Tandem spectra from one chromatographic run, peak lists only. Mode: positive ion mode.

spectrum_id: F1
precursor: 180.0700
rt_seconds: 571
ions:
  - [105.065, 999]
  - [134.092, 55]
  - [135.100, 19]
  - [137.120, 14]
  - [148.013, 19]
  - [149.081, 20]
  - [151.068, 17]
  - [152.073, 104]
  - [162.051, 334]

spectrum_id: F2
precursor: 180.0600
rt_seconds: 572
ions:
  - [105.075, 999]
  - [134.089, 51]
  - [135.086, 27]
  - [136.081, 19]
  - [138.143, 12]
  - [149.152, 20]
  - [151.064, 15]
  - [152.073, 114]
  - [162.038, 318]
  - [163.118, 12]

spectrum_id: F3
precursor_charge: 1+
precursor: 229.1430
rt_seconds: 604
ions:
  - [111.111, 70]
  - [129.100, 380]
  - [141.175, 44]
  - [147.093, 383]
  - [183.010, 37]
  - [184.957, 44]
  - [193.151, 92]
  - [197.093, 76]
  - [201.107, 68]
  - [211.151, 999]

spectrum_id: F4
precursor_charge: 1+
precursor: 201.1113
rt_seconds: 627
ions:
  - [111.059, 276]
  - [129.083, 947]
  - [145.126, 36]
  - [147.090, 65]
  - [157.105, 28]
  - [159.160, 54]
  - [165.105, 25]
  - [169.013, 56]
  - [173.126, 73]
  - [183.097, 999]

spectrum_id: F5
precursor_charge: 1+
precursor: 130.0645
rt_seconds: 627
ions:
  - [72.092, 24]
  - [83.111, 32]
  - [84.084, 999]
  - [85.000, 38]
  - [86.104, 163]
  - [86.939, 168]
  - [98.108, 110]
  - [99.136, 66]
  - [100.064, 25]
  - [111.085, 26]

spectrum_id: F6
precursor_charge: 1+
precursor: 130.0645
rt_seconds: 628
ions:
  - [87.077, 999]
  - [90.932, 82]
  - [94.037, 187]
  - [112.106, 574]

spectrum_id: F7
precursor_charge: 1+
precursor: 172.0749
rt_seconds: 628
ions:
  - [54.992, 366]
  - [88.066, 84]
  - [89.098, 55]
  - [90.035, 26]
  - [102.142, 50]
  - [116.124, 31]
  - [130.084, 999]
  - [144.154, 39]
  - [154.079, 176]
  - [155.141, 88]

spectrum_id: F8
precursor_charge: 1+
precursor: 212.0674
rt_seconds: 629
ions:
  - [127.108, 254]
  - [153.201, 154]
  - [166.215, 217]
  - [168.156, 730]
  - [175.162, 159]
  - [180.146, 249]
  - [181.181, 559]
  - [184.226, 241]
  - [193.193, 635]
  - [194.115, 999]

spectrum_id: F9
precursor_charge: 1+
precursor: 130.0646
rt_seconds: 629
ions:
  - [73.028, 125]
  - [74.096, 181]
  - [84.120, 999]
  - [87.074, 59]
  - [103.088, 112]
  - [113.099, 181]

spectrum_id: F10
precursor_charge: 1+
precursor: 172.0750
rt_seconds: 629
ions:
  - [55.017, 337]
  - [89.025, 40]
  - [90.122, 23]
  - [116.079, 15]
  - [130.077, 999]
  - [140.151, 20]
  - [144.187, 26]
  - [145.150, 20]
  - [154.050, 160]
  - [155.183, 64]

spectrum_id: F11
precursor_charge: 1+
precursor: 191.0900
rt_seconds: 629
ions:
  - [130.136, 557]
  - [131.125, 897]
  - [161.017, 11]
  - [172.131, 324]
  - [173.113, 999]

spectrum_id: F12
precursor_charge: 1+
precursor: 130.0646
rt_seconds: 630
ions:
  - [84.111, 999]
  - [85.017, 47]
  - [91.092, 99]
  - [127.146, 173]

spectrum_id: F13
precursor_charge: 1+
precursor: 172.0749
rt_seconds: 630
ions:
  - [55.013, 425]
  - [116.135, 12]
  - [126.064, 19]
  - [130.075, 999]
  - [131.119, 29]
  - [140.110, 23]
  - [144.072, 30]
  - [145.131, 19]
  - [154.099, 203]
  - [155.061, 87]

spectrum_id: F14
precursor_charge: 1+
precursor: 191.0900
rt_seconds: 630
ions:
  - [130.098, 510]
  - [131.107, 868]
  - [160.930, 13]
  - [172.079, 275]
  - [173.084, 999]

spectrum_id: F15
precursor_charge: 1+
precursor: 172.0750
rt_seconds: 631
ions:
  - [55.079, 375]
  - [88.107, 49]
  - [89.115, 34]
  - [102.139, 23]
  - [130.071, 999]
  - [131.114, 32]
  - [144.127, 31]
  - [145.170, 14]
  - [154.032, 142]
  - [155.146, 57]

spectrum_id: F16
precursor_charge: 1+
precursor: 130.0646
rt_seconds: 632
ions:
  - [86.034, 447]
  - [87.031, 999]
  - [102.081, 640]
  - [112.111, 778]
  - [113.065, 659]

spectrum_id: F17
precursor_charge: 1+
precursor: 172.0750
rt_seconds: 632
ions:
  - [55.025, 365]
  - [88.112, 69]
  - [116.123, 24]
  - [126.106, 14]
  - [130.092, 999]
  - [131.140, 19]
  - [140.140, 19]
  - [154.177, 180]
  - [155.150, 81]

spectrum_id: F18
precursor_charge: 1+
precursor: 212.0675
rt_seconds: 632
ions:
  - [127.139, 159]
  - [168.119, 642]
  - [169.192, 117]
  - [179.149, 109]
  - [180.187, 296]
  - [181.147, 194]
  - [183.199, 194]
  - [193.125, 376]
  - [194.094, 999]
  - [195.231, 254]

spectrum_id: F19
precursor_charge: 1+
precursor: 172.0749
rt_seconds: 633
ions:
  - [54.995, 353]
  - [88.092, 61]
  - [89.082, 50]
  - [116.102, 18]
  - [130.083, 999]
  - [131.133, 31]
  - [140.041, 18]
  - [144.126, 32]
  - [154.062, 202]
  - [155.065, 109]

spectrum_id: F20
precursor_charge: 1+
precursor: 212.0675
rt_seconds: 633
ions:
  - [127.153, 196]
  - [155.186, 121]
  - [168.080, 609]
  - [169.165, 119]
  - [180.174, 227]
  - [181.065, 265]
  - [184.080, 273]
  - [193.186, 497]
  - [194.082, 999]
  - [195.176, 181]

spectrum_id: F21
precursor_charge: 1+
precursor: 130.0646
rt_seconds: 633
ions:
  - [74.083, 129]
  - [84.078, 999]
  - [87.114, 179]
  - [88.075, 393]
  - [102.125, 685]
  - [109.105, 188]

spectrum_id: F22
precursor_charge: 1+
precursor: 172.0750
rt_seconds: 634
ions:
  - [54.973, 312]
  - [88.097, 64]
  - [89.100, 50]
  - [116.133, 28]
  - [130.066, 999]
  - [140.122, 25]
  - [144.116, 62]
  - [145.053, 24]
  - [154.088, 254]
  - [155.098, 116]

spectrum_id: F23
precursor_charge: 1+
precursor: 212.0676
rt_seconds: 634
ions:
  - [95.098, 132]
  - [127.162, 131]
  - [166.126, 140]
  - [168.168, 638]
  - [180.141, 166]
  - [181.122, 217]
  - [183.216, 153]
  - [184.118, 125]
  - [193.182, 302]
  - [194.137, 999]

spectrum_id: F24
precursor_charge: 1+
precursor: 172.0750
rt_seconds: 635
ions:
  - [54.997, 347]
  - [88.122, 72]
  - [90.107, 28]
  - [116.138, 18]
  - [130.065, 999]
  - [140.049, 40]
  - [144.142, 35]
  - [145.084, 27]
  - [154.058, 172]
  - [155.169, 95]

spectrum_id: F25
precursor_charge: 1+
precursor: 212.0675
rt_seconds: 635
ions:
  - [127.138, 252]
  - [135.181, 96]
  - [168.108, 600]
  - [180.172, 242]
  - [181.172, 217]
  - [183.093, 112]
  - [184.200, 142]
  - [193.174, 407]
  - [194.138, 999]
  - [195.144, 124]

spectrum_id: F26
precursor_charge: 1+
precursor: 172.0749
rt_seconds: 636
ions:
  - [54.974, 391]
  - [88.063, 49]
  - [89.112, 54]
  - [102.079, 49]
  - [116.102, 22]
  - [130.079, 999]
  - [139.972, 37]
  - [144.124, 25]
  - [154.057, 163]
  - [155.142, 75]

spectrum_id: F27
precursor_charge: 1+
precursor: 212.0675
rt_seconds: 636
ions:
  - [166.186, 117]
  - [168.161, 451]
  - [169.183, 108]
  - [175.157, 141]
  - [180.141, 101]
  - [181.126, 194]
  - [193.187, 385]
  - [194.151, 999]
  - [196.121, 143]
  - [197.218, 93]

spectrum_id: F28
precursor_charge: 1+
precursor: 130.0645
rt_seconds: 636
ions:
  - [85.923, 154]
  - [87.007, 866]
  - [102.135, 500]
  - [112.137, 845]
  - [113.080, 999]

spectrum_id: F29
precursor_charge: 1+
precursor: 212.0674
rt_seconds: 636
ions:
  - [166.148, 102]
  - [167.074, 191]
  - [168.113, 821]
  - [175.196, 110]
  - [180.028, 117]
  - [181.202, 132]
  - [183.161, 239]
  - [184.129, 137]
  - [193.083, 382]
  - [194.114, 999]

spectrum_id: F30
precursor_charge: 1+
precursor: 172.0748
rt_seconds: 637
ions:
  - [55.063, 404]
  - [88.065, 75]
  - [90.067, 28]
  - [102.106, 51]
  - [126.147, 24]
  - [130.065, 999]
  - [131.039, 28]
  - [139.979, 30]
  - [154.077, 215]
  - [155.057, 79]

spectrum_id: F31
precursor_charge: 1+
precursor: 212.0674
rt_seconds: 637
ions:
  - [127.114, 170]
  - [166.191, 135]
  - [168.171, 642]
  - [169.125, 178]
  - [180.143, 176]
  - [181.063, 180]
  - [183.199, 154]
  - [184.065, 140]
  - [193.121, 347]
  - [194.058, 999]

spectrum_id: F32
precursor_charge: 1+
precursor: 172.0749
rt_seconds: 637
ions:
  - [55.080, 412]
  - [88.104, 46]
  - [116.084, 19]
  - [130.085, 999]
  - [131.064, 27]
  - [140.106, 25]
  - [144.126, 29]
  - [145.168, 18]
  - [154.055, 209]
  - [155.131, 83]

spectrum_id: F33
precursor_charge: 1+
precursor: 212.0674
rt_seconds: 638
ions:
  - [152.194, 160]
  - [166.163, 232]
  - [167.213, 149]
  - [168.204, 750]
  - [179.198, 152]
  - [181.194, 190]
  - [184.222, 148]
  - [193.130, 400]
  - [194.209, 999]
  - [195.244, 165]

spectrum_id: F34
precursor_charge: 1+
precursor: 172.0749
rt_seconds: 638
ions:
  - [55.002, 422]
  - [129.027, 19]
  - [130.100, 999]
  - [131.143, 34]
  - [140.084, 24]
  - [144.059, 27]
  - [154.067, 176]

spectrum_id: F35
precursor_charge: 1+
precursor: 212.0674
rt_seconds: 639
ions:
  - [129.126, 69]
  - [152.148, 89]
  - [168.100, 385]
  - [175.191, 67]
  - [180.221, 151]
  - [181.169, 143]
  - [193.187, 253]
  - [194.144, 999]
  - [195.237, 81]
  - [197.086, 68]

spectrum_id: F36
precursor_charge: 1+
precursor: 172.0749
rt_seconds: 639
ions:
  - [55.012, 336]
  - [129.095, 12]
  - [130.082, 999]
  - [140.057, 40]
  - [144.170, 49]
  - [145.111, 19]
  - [154.119, 207]
  - [155.115, 91]

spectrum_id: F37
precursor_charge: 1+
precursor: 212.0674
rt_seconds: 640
ions:
  - [119.159, 131]
  - [166.212, 132]
  - [168.141, 829]
  - [179.125, 128]
  - [180.095, 149]
  - [181.110, 340]
  - [184.096, 256]
  - [193.089, 298]
  - [194.126, 999]
  - [195.139, 240]

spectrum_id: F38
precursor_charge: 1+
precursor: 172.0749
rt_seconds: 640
ions:
  - [55.002, 352]
  - [89.116, 62]
  - [90.126, 13]
  - [116.142, 25]
  - [130.088, 999]
  - [131.054, 29]
  - [140.037, 26]
  - [144.096, 27]
  - [154.083, 193]
  - [155.104, 79]

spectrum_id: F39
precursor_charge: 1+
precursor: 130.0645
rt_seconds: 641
ions:
  - [82.083, 116]
  - [86.013, 587]
  - [87.075, 999]
  - [110.019, 195]
  - [111.969, 440]

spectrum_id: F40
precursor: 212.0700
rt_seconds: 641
ions:
  - [127.145, 102]
  - [166.186, 187]
  - [168.041, 591]
  - [169.071, 109]
  - [181.172, 107]
  - [183.177, 121]
  - [184.129, 116]
  - [193.103, 227]
  - [194.097, 999]
  - [195.185, 208]

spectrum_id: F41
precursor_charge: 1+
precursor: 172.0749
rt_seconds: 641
ions:
  - [54.990, 355]
  - [89.124, 40]
  - [126.129, 11]
  - [129.086, 14]
  - [130.100, 999]
  - [131.114, 25]
  - [140.060, 36]
  - [154.064, 186]
  - [155.170, 77]
  - [158.112, 11]

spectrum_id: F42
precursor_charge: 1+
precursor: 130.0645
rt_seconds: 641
ions:
  - [85.037, 383]
  - [86.017, 220]
  - [87.067, 999]
  - [102.123, 947]
  - [112.143, 216]
  - [113.039, 152]

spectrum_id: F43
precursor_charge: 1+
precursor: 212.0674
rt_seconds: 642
ions:
  - [149.196, 110]
  - [168.117, 565]
  - [169.162, 174]
  - [177.193, 135]
  - [181.183, 130]
  - [183.124, 153]
  - [193.186, 411]
  - [194.172, 999]
  - [195.132, 285]
  - [196.109, 116]

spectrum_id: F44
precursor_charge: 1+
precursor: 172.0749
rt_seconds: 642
ions:
  - [54.981, 400]
  - [90.123, 20]
  - [116.147, 22]
  - [130.043, 999]
  - [131.090, 24]
  - [140.120, 34]
  - [144.176, 45]
  - [145.080, 29]
  - [154.075, 220]
  - [155.162, 64]

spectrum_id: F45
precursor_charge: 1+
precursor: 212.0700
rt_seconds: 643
ions:
  - [166.193, 92]
  - [168.078, 763]
  - [169.096, 104]
  - [177.212, 277]
  - [180.156, 181]
  - [181.180, 122]
  - [184.206, 222]
  - [193.114, 268]
  - [194.208, 999]
  - [195.112, 852]

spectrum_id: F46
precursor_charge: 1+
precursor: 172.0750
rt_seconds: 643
ions:
  - [55.008, 368]
  - [116.143, 38]
  - [129.077, 18]
  - [130.053, 999]
  - [131.051, 25]
  - [140.089, 39]
  - [144.092, 58]
  - [145.159, 26]
  - [154.182, 233]
  - [155.162, 82]

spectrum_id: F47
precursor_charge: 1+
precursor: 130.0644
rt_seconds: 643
ions:
  - [74.096, 223]
  - [84.100, 999]
  - [103.059, 148]
  - [112.998, 37]

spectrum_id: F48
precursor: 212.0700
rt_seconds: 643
ions:
  - [159.129, 156]
  - [166.167, 164]
  - [168.114, 796]
  - [169.123, 216]
  - [180.139, 162]
  - [181.179, 257]
  - [183.073, 168]
  - [193.228, 199]
  - [194.149, 991]
  - [195.093, 999]

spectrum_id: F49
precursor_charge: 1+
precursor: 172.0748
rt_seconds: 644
ions:
  - [55.000, 407]
  - [116.054, 33]
  - [126.098, 17]
  - [129.150, 20]
  - [130.096, 999]
  - [140.034, 41]
  - [144.137, 60]
  - [145.087, 28]
  - [154.081, 201]
  - [155.198, 100]

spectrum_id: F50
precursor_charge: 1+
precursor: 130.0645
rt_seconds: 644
ions:
  - [86.090, 226]
  - [87.123, 999]
  - [91.125, 442]
  - [98.045, 543]
  - [113.109, 758]

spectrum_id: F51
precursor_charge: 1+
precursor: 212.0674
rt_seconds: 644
ions:
  - [167.181, 131]
  - [168.073, 479]
  - [177.111, 408]
  - [180.205, 265]
  - [182.017, 120]
  - [183.142, 162]
  - [184.176, 175]
  - [193.137, 230]
  - [194.188, 999]
  - [195.087, 862]

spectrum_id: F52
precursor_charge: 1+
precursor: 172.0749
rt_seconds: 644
ions:
  - [55.021, 370]
  - [88.125, 102]
  - [90.120, 46]
  - [102.125, 43]
  - [116.117, 53]
  - [129.113, 15]
  - [130.099, 999]
  - [144.185, 38]
  - [154.120, 216]
  - [155.145, 100]

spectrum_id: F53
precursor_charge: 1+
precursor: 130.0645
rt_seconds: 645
ions:
  - [59.994, 608]
  - [85.048, 185]
  - [88.119, 461]
  - [99.118, 999]
  - [113.150, 794]

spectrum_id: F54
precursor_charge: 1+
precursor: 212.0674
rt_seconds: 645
ions:
  - [159.110, 182]
  - [166.182, 113]
  - [168.187, 541]
  - [175.130, 126]
  - [180.143, 205]
  - [183.131, 157]
  - [193.129, 166]
  - [194.133, 999]
  - [195.164, 744]
  - [197.178, 119]

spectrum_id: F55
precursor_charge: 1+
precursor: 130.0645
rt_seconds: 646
ions:
  - [58.994, 59]
  - [84.085, 999]
  - [84.891, 301]
  - [86.031, 141]
  - [87.045, 153]
  - [89.024, 51]
  - [99.138, 27]
  - [101.053, 214]
  - [112.108, 236]
  - [113.006, 160]

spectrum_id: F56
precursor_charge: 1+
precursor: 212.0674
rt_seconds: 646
ions:
  - [149.166, 170]
  - [159.093, 162]
  - [168.052, 452]
  - [169.080, 150]
  - [177.093, 239]
  - [183.144, 201]
  - [184.180, 345]
  - [193.078, 170]
  - [194.116, 999]
  - [195.130, 588]

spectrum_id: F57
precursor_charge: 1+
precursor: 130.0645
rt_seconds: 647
ions:
  - [74.135, 105]
  - [84.170, 999]
  - [85.203, 192]
  - [87.088, 244]
  - [98.188, 170]
  - [99.186, 143]
  - [102.269, 328]
  - [112.202, 163]
  - [113.176, 277]
  - [115.168, 102]

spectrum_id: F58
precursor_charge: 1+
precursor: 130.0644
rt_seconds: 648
ions:
  - [72.076, 14]
  - [84.119, 999]
  - [87.079, 305]
  - [99.099, 53]
  - [114.143, 35]

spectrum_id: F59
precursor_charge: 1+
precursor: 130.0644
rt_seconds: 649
ions:
  - [70.043, 61]
  - [74.095, 120]
  - [84.070, 999]
  - [85.073, 145]
  - [86.096, 90]
  - [87.096, 295]
  - [93.000, 17]
  - [98.031, 77]
  - [99.968, 33]
  - [101.049, 32]

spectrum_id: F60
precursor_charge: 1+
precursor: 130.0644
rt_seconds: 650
ions:
  - [74.014, 103]
  - [84.088, 999]
  - [86.092, 99]
  - [86.993, 219]
  - [88.116, 94]
  - [99.054, 47]
  - [101.040, 40]
  - [102.116, 210]
  - [103.117, 44]
  - [112.093, 108]

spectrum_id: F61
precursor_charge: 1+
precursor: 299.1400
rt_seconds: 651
ions:
  - [226.194, 120]
  - [239.196, 192]
  - [240.220, 217]
  - [254.213, 151]
  - [255.271, 174]
  - [257.228, 169]
  - [271.274, 999]
  - [281.280, 118]
  - [282.227, 161]
  - [284.229, 264]

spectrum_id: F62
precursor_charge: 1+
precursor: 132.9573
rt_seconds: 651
ions:
  - [88.108, 50]
  - [88.971, 729]
  - [90.017, 25]
  - [91.068, 48]
  - [101.040, 591]
  - [105.121, 999]
  - [106.115, 25]

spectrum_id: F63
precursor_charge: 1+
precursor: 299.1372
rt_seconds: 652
ions:
  - [226.164, 150]
  - [239.199, 185]
  - [240.188, 228]
  - [254.207, 170]
  - [255.242, 188]
  - [257.238, 181]
  - [271.253, 999]
  - [272.257, 138]
  - [282.220, 148]
  - [284.239, 263]

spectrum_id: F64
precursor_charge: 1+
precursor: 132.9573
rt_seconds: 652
ions:
  - [87.116, 92]
  - [89.013, 999]
  - [90.008, 41]
  - [91.119, 94]
  - [101.055, 706]
  - [115.140, 36]
  - [119.075, 12]

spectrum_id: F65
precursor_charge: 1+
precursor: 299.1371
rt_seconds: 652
ions:
  - [226.176, 123]
  - [239.187, 174]
  - [240.205, 224]
  - [254.210, 155]
  - [255.228, 172]
  - [257.230, 165]
  - [271.260, 999]
  - [281.229, 125]
  - [282.196, 159]
  - [284.219, 277]

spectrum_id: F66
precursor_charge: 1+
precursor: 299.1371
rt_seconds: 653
ions:
  - [226.150, 148]
  - [239.153, 189]
  - [240.164, 242]
  - [254.187, 152]
  - [255.187, 192]
  - [257.190, 172]
  - [271.206, 999]
  - [281.227, 128]
  - [282.200, 168]
  - [284.198, 294]

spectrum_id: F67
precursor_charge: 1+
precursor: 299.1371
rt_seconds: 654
ions:
  - [226.166, 125]
  - [239.197, 163]
  - [240.218, 228]
  - [254.219, 157]
  - [255.254, 171]
  - [257.217, 181]
  - [271.239, 999]
  - [281.256, 132]
  - [282.248, 170]
  - [284.221, 253]

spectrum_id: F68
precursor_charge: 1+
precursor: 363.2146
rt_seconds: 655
ions:
  - [121.123, 111]
  - [267.260, 291]
  - [269.274, 144]
  - [281.241, 139]
  - [291.259, 172]
  - [297.253, 214]
  - [309.278, 595]
  - [327.270, 999]
  - [345.332, 570]
  - [363.214, 92]

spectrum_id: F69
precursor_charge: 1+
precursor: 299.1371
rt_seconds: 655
ions:
  - [226.130, 123]
  - [239.165, 187]
  - [240.160, 213]
  - [254.167, 146]
  - [255.199, 162]
  - [257.183, 172]
  - [271.220, 999]
  - [281.218, 140]
  - [282.202, 152]
  - [284.176, 252]

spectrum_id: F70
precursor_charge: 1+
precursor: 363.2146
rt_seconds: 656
ions:
  - [121.104, 117]
  - [241.220, 87]
  - [267.248, 271]
  - [269.238, 148]
  - [281.244, 146]
  - [291.238, 182]
  - [297.261, 223]
  - [309.242, 543]
  - [327.303, 999]
  - [345.271, 590]

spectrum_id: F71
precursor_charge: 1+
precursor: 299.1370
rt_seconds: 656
ions:
  - [239.203, 195]
  - [240.205, 198]
  - [254.228, 165]
  - [255.247, 190]
  - [257.240, 173]
  - [271.231, 999]
  - [272.219, 133]
  - [281.241, 141]
  - [282.231, 172]
  - [284.209, 258]

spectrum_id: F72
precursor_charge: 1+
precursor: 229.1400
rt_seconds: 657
ions:
  - [129.065, 401]
  - [147.068, 380]
  - [173.161, 48]
  - [183.170, 46]
  - [187.160, 103]
  - [193.219, 126]
  - [197.123, 116]
  - [201.202, 65]
  - [211.138, 999]
  - [212.224, 73]

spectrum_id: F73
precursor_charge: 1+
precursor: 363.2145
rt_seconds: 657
ions:
  - [121.128, 117]
  - [267.264, 313]
  - [269.297, 178]
  - [279.263, 93]
  - [281.271, 136]
  - [291.286, 166]
  - [297.329, 271]
  - [309.306, 657]
  - [327.293, 999]
  - [345.300, 691]

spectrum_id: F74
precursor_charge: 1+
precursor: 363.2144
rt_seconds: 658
ions:
  - [121.135, 101]
  - [241.255, 87]
  - [267.296, 253]
  - [269.336, 149]
  - [281.317, 171]
  - [291.314, 163]
  - [297.333, 212]
  - [309.347, 550]
  - [327.365, 999]
  - [345.359, 576]

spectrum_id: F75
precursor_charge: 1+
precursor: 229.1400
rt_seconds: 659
ions:
  - [129.130, 367]
  - [147.121, 482]
  - [183.137, 61]
  - [187.109, 80]
  - [193.195, 120]
  - [194.212, 46]
  - [197.057, 86]
  - [201.095, 60]
  - [211.095, 999]
  - [212.190, 50]

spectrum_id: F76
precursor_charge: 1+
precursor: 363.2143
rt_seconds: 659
ions:
  - [121.085, 110]
  - [267.220, 275]
  - [269.227, 141]
  - [281.222, 159]
  - [291.246, 182]
  - [297.256, 218]
  - [300.373, 118]
  - [309.223, 593]
  - [327.265, 999]
  - [345.280, 583]

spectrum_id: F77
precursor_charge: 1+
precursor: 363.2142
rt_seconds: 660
ions:
  - [121.122, 91]
  - [267.265, 274]
  - [269.282, 149]
  - [281.300, 173]
  - [291.284, 158]
  - [297.287, 224]
  - [309.297, 568]
  - [327.312, 999]
  - [345.326, 572]
  - [363.213, 110]

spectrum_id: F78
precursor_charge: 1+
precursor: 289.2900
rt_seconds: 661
ions:
  - [88.089, 262]
  - [89.078, 19]
  - [102.129, 23]
  - [106.141, 999]
  - [107.107, 65]
  - [271.315, 55]

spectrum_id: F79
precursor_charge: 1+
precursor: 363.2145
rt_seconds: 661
ions:
  - [121.089, 117]
  - [267.253, 277]
  - [269.286, 139]
  - [281.249, 170]
  - [291.256, 181]
  - [297.275, 202]
  - [309.275, 596]
  - [327.293, 999]
  - [345.329, 554]
  - [363.210, 122]

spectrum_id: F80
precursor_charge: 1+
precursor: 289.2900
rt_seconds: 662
ions:
  - [85.211, 16]
  - [88.130, 264]
  - [89.132, 44]
  - [102.161, 21]
  - [106.121, 999]
  - [107.119, 150]
  - [270.394, 181]
  - [271.374, 137]

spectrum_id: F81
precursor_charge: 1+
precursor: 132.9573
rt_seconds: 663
ions:
  - [86.123, 25]
  - [87.040, 64]
  - [88.060, 28]
  - [88.938, 628]
  - [90.054, 22]
  - [101.020, 366]
  - [105.094, 999]
  - [115.068, 13]
  - [119.034, 26]

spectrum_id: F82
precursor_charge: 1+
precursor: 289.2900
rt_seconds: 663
ions:
  - [88.116, 285]
  - [106.121, 999]
  - [107.108, 84]
  - [271.334, 119]

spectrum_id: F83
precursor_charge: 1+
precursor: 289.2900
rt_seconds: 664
ions:
  - [88.118, 319]
  - [89.112, 41]
  - [106.139, 999]
  - [107.119, 126]

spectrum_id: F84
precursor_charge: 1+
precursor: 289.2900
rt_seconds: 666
ions:
  - [173.110, 170]
  - [189.159, 162]
  - [231.255, 223]
  - [246.195, 331]
  - [253.318, 192]
  - [257.211, 454]
  - [258.226, 232]
  - [260.263, 198]
  - [268.313, 169]
  - [272.130, 999]

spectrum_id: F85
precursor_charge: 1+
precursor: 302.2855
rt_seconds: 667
ions:
  - [104.082, 145]
  - [131.108, 69]
  - [132.103, 453]
  - [173.141, 131]
  - [183.135, 211]
  - [201.160, 999]
  - [202.118, 358]
  - [228.228, 87]
  - [246.288, 168]
  - [285.241, 569]

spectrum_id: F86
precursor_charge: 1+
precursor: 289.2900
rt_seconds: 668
ions:
  - [88.135, 208]
  - [89.142, 18]
  - [102.163, 97]
  - [106.144, 541]
  - [107.131, 56]
  - [226.292, 11]
  - [244.348, 65]
  - [245.409, 14]
  - [270.385, 999]
  - [271.387, 259]

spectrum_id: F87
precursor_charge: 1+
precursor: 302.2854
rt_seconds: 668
ions:
  - [104.130, 185]
  - [131.140, 114]
  - [132.116, 549]
  - [173.184, 119]
  - [183.171, 210]
  - [201.177, 999]
  - [202.171, 416]
  - [228.230, 90]
  - [246.283, 167]
  - [285.305, 442]

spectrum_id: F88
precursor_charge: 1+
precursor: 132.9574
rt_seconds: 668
ions:
  - [87.075, 67]
  - [88.056, 53]
  - [88.938, 767]
  - [89.996, 41]
  - [91.106, 74]
  - [93.084, 59]
  - [101.022, 601]
  - [105.075, 999]
  - [106.124, 32]
  - [119.055, 15]

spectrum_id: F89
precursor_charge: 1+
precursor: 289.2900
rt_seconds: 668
ions:
  - [88.120, 192]
  - [89.129, 14]
  - [102.165, 105]
  - [106.132, 536]
  - [107.127, 50]
  - [226.363, 18]
  - [244.311, 69]
  - [245.374, 17]
  - [270.394, 999]
  - [271.361, 251]

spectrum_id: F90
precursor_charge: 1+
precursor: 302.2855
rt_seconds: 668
ions:
  - [104.105, 264]
  - [131.102, 165]
  - [132.111, 751]
  - [158.139, 109]
  - [173.150, 140]
  - [183.156, 241]
  - [201.171, 999]
  - [202.153, 458]
  - [246.288, 180]
  - [285.248, 353]

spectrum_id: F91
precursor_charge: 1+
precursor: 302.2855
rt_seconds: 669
ions:
  - [104.093, 290]
  - [131.111, 194]
  - [132.097, 829]
  - [158.152, 102]
  - [173.132, 129]
  - [183.142, 226]
  - [201.148, 999]
  - [202.130, 442]
  - [246.246, 190]
  - [285.297, 303]

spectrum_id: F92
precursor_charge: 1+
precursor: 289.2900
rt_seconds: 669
ions:
  - [103.110, 37]
  - [107.105, 177]
  - [271.340, 999]

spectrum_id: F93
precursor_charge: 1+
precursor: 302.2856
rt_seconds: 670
ions:
  - [104.079, 295]
  - [131.090, 219]
  - [132.084, 833]
  - [158.119, 119]
  - [173.222, 125]
  - [183.136, 231]
  - [201.116, 999]
  - [202.148, 432]
  - [246.288, 185]
  - [285.247, 278]

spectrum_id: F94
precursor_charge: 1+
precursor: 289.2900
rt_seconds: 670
ions:
  - [88.104, 622]
  - [89.079, 56]
  - [102.141, 337]
  - [107.135, 177]
  - [245.291, 55]
  - [271.337, 999]

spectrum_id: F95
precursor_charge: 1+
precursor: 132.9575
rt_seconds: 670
ions:
  - [87.095, 98]
  - [89.028, 999]
  - [91.082, 59]
  - [93.056, 40]
  - [101.047, 817]
  - [104.094, 16]
  - [105.087, 859]

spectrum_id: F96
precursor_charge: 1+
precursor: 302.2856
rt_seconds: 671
ions:
  - [104.103, 292]
  - [131.151, 195]
  - [132.153, 841]
  - [158.160, 128]
  - [173.157, 130]
  - [183.176, 208]
  - [201.175, 999]
  - [202.183, 428]
  - [246.301, 168]
  - [285.276, 271]

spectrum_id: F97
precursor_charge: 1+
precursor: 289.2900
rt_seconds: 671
ions:
  - [88.114, 887]
  - [102.137, 457]
  - [103.094, 29]
  - [107.102, 180]
  - [271.321, 999]

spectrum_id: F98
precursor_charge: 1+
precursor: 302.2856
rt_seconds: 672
ions:
  - [104.098, 269]
  - [131.134, 201]
  - [132.106, 816]
  - [158.144, 108]
  - [173.173, 122]
  - [183.157, 212]
  - [201.156, 999]
  - [202.161, 421]
  - [246.279, 168]
  - [285.278, 226]

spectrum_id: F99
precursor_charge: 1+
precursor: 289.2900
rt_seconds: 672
ions:
  - [88.094, 431]
  - [89.078, 45]
  - [102.134, 216]
  - [103.126, 20]
  - [106.120, 999]
  - [107.116, 101]
  - [226.280, 39]
  - [245.297, 39]
  - [271.340, 695]

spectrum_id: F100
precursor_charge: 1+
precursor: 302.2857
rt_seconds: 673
ions:
  - [104.086, 293]
  - [131.108, 212]
  - [132.110, 881]
  - [158.166, 124]
  - [173.126, 142]
  - [183.120, 244]
  - [201.122, 999]
  - [202.136, 475]
  - [246.266, 185]
  - [285.222, 216]

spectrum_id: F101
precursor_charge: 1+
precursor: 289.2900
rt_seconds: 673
ions:
  - [107.132, 999]
  - [188.895, 55]
  - [201.234, 51]
  - [202.223, 38]
  - [207.245, 26]
  - [225.256, 36]
  - [253.220, 36]
  - [257.008, 93]
  - [260.204, 33]
  - [271.975, 207]

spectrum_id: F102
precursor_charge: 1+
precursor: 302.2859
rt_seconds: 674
ions:
  - [104.101, 277]
  - [131.127, 199]
  - [132.088, 835]
  - [158.121, 117]
  - [173.130, 122]
  - [183.152, 229]
  - [201.150, 999]
  - [202.138, 430]
  - [246.247, 161]
  - [285.264, 180]

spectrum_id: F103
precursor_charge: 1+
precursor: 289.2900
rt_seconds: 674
ions:
  - [89.109, 438]
  - [90.126, 65]
  - [91.094, 54]
  - [104.086, 68]
  - [107.140, 999]
  - [118.150, 55]
  - [119.156, 45]
  - [163.102, 47]
  - [201.187, 64]
  - [243.204, 66]

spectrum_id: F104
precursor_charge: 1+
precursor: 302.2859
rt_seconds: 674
ions:
  - [104.089, 314]
  - [131.133, 207]
  - [132.136, 880]
  - [158.158, 133]
  - [173.101, 118]
  - [183.153, 242]
  - [201.126, 999]
  - [202.146, 439]
  - [246.312, 184]
  - [285.260, 171]

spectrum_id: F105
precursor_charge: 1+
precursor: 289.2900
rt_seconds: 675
ions:
  - [88.119, 135]
  - [102.137, 96]
  - [106.131, 254]
  - [107.133, 16]
  - [245.278, 11]
  - [270.340, 999]
  - [271.314, 203]

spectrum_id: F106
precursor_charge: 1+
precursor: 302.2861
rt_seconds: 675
ions:
  - [104.097, 288]
  - [131.119, 204]
  - [132.104, 851]
  - [158.122, 128]
  - [173.147, 130]
  - [183.138, 222]
  - [201.145, 999]
  - [202.122, 424]
  - [246.274, 161]
  - [285.278, 145]

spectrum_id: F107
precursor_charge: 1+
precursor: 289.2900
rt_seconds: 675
ions:
  - [103.137, 999]
  - [118.112, 594]
  - [119.150, 418]
  - [189.160, 426]
  - [201.190, 302]
  - [202.167, 459]
  - [203.179, 154]
  - [227.231, 492]
  - [233.269, 204]
  - [257.001, 270]

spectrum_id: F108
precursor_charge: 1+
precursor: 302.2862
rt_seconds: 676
ions:
  - [104.068, 299]
  - [131.114, 234]
  - [132.101, 890]
  - [158.144, 131]
  - [173.116, 132]
  - [183.143, 239]
  - [201.132, 999]
  - [202.130, 461]
  - [246.225, 184]
  - [285.225, 141]

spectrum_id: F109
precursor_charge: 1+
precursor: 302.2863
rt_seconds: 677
ions:
  - [103.104, 121]
  - [104.100, 280]
  - [131.141, 213]
  - [132.109, 853]
  - [158.147, 121]
  - [173.140, 116]
  - [183.172, 205]
  - [201.174, 999]
  - [202.150, 403]
  - [246.297, 164]

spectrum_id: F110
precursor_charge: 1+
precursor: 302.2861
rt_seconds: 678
ions:
  - [103.105, 130]
  - [104.079, 327]
  - [131.113, 264]
  - [132.086, 960]
  - [158.134, 143]
  - [173.125, 123]
  - [183.150, 225]
  - [201.131, 999]
  - [202.121, 440]
  - [246.265, 186]

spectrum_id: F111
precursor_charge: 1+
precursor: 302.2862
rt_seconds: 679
ions:
  - [103.116, 148]
  - [104.090, 364]
  - [131.116, 277]
  - [132.116, 999]
  - [158.146, 189]
  - [176.172, 132]
  - [183.177, 211]
  - [201.163, 974]
  - [202.143, 468]
  - [246.229, 195]

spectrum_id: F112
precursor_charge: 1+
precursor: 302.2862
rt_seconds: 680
ions:
  - [103.089, 151]
  - [104.114, 340]
  - [131.134, 264]
  - [132.102, 999]
  - [158.133, 153]
  - [176.141, 119]
  - [183.162, 170]
  - [201.136, 864]
  - [202.130, 351]
  - [246.283, 134]

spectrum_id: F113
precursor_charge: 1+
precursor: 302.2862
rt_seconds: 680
ions:
  - [103.097, 141]
  - [104.076, 322]
  - [131.108, 271]
  - [132.094, 999]
  - [158.106, 154]
  - [176.128, 130]
  - [183.127, 156]
  - [201.160, 727]
  - [202.143, 372]
  - [246.267, 132]

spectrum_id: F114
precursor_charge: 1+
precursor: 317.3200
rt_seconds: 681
ions:
  - [134.081, 65]
  - [146.154, 434]
  - [215.276, 157]
  - [261.244, 102]
  - [270.335, 128]
  - [271.211, 423]
  - [273.344, 95]
  - [285.252, 124]
  - [289.230, 68]
  - [299.359, 999]

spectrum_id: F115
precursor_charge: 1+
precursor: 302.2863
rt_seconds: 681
ions:
  - [103.128, 154]
  - [104.083, 336]
  - [131.135, 274]
  - [132.133, 999]
  - [158.151, 175]
  - [176.139, 126]
  - [183.168, 176]
  - [201.181, 795]
  - [202.183, 361]
  - [246.285, 146]

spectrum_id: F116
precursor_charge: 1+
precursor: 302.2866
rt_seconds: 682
ions:
  - [103.075, 130]
  - [104.101, 340]
  - [131.105, 230]
  - [132.101, 999]
  - [158.164, 176]
  - [183.150, 201]
  - [201.165, 840]
  - [202.140, 373]
  - [246.267, 148]
  - [284.341, 157]

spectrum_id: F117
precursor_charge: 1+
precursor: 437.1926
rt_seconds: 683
ions:
  - [243.130, 35]
  - [259.108, 28]
  - [303.218, 999]
  - [304.194, 21]
  - [377.223, 39]
  - [391.352, 26]
  - [405.258, 31]
  - [407.266, 95]
  - [419.280, 78]
  - [420.340, 19]

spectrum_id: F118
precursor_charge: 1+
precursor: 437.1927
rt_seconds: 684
ions:
  - [243.120, 35]
  - [259.225, 30]
  - [261.239, 19]
  - [303.222, 999]
  - [304.244, 29]
  - [377.291, 38]
  - [391.330, 28]
  - [405.264, 30]
  - [407.267, 95]
  - [419.356, 83]

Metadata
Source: Homo sapiens
Acquired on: LTQ Orbitrap Velos (Thermo Scientific)
This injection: material: maternal plasma
Data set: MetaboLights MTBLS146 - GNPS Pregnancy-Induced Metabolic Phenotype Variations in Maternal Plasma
